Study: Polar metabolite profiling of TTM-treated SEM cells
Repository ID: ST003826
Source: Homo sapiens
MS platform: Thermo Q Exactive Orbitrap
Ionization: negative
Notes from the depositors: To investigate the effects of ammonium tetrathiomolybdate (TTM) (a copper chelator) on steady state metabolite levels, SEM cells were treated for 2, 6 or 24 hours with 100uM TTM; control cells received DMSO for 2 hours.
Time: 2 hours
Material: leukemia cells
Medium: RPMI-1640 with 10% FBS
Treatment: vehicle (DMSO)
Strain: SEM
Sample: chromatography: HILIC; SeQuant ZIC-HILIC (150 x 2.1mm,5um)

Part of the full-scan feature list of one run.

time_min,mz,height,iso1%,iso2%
4.51,197.986,2.1e8,-,-
4.51,273.976,7.4e7,-,-
4.51,138.019,3.3e7,-,-
4.51,200.017,3.0e7,-,-
4.51,233.981,3.0e7,-,-
4.51,213.991,2.0e7,-,-
4.51,217.986,1.7e7,-,-
4.51,245.981,1.6e7,23,-
4.51,124.994,1.2e7,-,-
4.51,154.996,4.7e6,-,-
4.52,196.978,7.5e7,-,-
4.52,122.991,7.2e7,-,-
4.52,110.991,6.7e7,-,-
4.52,232.973,3.7e7,10,-
4.52,301.010,1.1e7,-,-
4.52,204.978,9.5e6,-,-
4.54,153.992,1.3e7,-,-
4.54,174.983,8.6e6,-,-
4.54,259.969,4.3e6,-,-
4.56,397.963,5.1e7,-,-
4.56,172.022,1.3e7,-,-
4.56,321.985,8.4e6,-,-
4.56,353.974,5.7e6,-,-
4.56,189.991,5.5e6,-,-
4.58,306.985,7.6e8,12,1
4.58,305.970,7.5e6,-,-
4.58,197.977,7.1e6,-,-
4.60,260.992,4.1e7,-,-
4.60,154.984,1.2e7,-,-
4.60,398.955,8.8e6,-,-
4.60,394.923,5.9e6,-,-
4.64,177.979,5.3e6,-,-
4.64,258.003,4.9e6,-,-
4.66,308.980,6.7e7,-,-
4.66,244.973,1.2e7,-,-
4.66,138.988,6.7e6,-,-
4.68,257.995,2.4e7,-,-
4.68,261.995,7.8e6,-,-
4.68,795.938,6.1e6,-,-
4.68,206.989,4.1e6,-,-
4.68,205.974,4.0e6,-,-
4.70,394.964,4.1e9,16,-
4.70,790.940,8.2e8,-,-
4.70,792.938,1.9e8,-,-
4.70,87.885,3.1e7,-,-
4.70,306.966,6.7e6,-,-
4.70,134.007,4.3e6,-,-
4.70,214.995,4.3e6,-,-
4.72,139.989,3.3e7,-,-
4.72,203.994,1.1e7,-,-
4.72,228.996,3.9e6,-,-
4.74,394.999,9.7e6,-,-
4.74,398.966,9.6e6,-,-
4.74,135.986,8.9e6,-,-
4.74,790.998,5.5e6,-,-
4.75,791.943,2.9e8,-,-
4.75,793.940,5.7e7,32,-
4.75,394.938,3.0e7,-,-
4.75,87.883,1.9e7,-,-
4.75,87.996,9.7e6,-,-
4.75,98.743,6.8e6,-,-
4.75,87.995,4.9e6,-,-
4.77,396.969,6.1e7,-,-
4.77,394.943,3.0e7,-,-
4.79,276.987,4.3e7,-,-
4.79,171.987,1.1e7,-,-
4.79,257.959,4.5e6,-,-
4.81,201.001,5.3e6,-,-
4.81,234.984,5.1e6,-,-
4.83,396.959,3.1e8,-,-
4.85,110.991,6.6e7,-,-
4.85,258.976,4.7e6,-,-
4.87,139.989,3.2e7,-,-
4.87,153.992,1.3e7,-,-
4.87,199.982,1.2e7,-,-
4.87,123.998,1.0e7,-,-
4.87,197.977,8.9e6,-,-
4.87,275.972,6.7e6,-,-
4.97,228.012,5.9e7,-,-
4.97,394.922,4.3e6,-,-
5.00,362.992,7.4e7,16,-
5.00,758.968,3.0e7,37,19
5.02,275.012,6.2e7,13,5
5.02,272.002,2.4e7,16,-
5.02,229.015,7.4e6,-,-
5.02,198.014,7.1e6,-,-
5.02,245.015,5.0e6,-,-
5.02,319.003,4.6e6,-,-
5.04,181.991,4.8e6,-,-
5.06,269.038,3.0e7,17,5
5.06,305.051,1.3e7,-,-
5.10,228.950,3.9e6,-,-
5.10,171.077,3.8e6,-,-
5.14,184.961,1.6e7,-,-
5.14,428.931,9.2e6,-,-
5.14,147.030,8.7e6,-,-
5.14,130.087,8.7e6,-,-
5.14,458.908,4.5e6,-,-
5.20,89.024,9.7e6,-,-
5.20,364.988,4.4e6,-,-
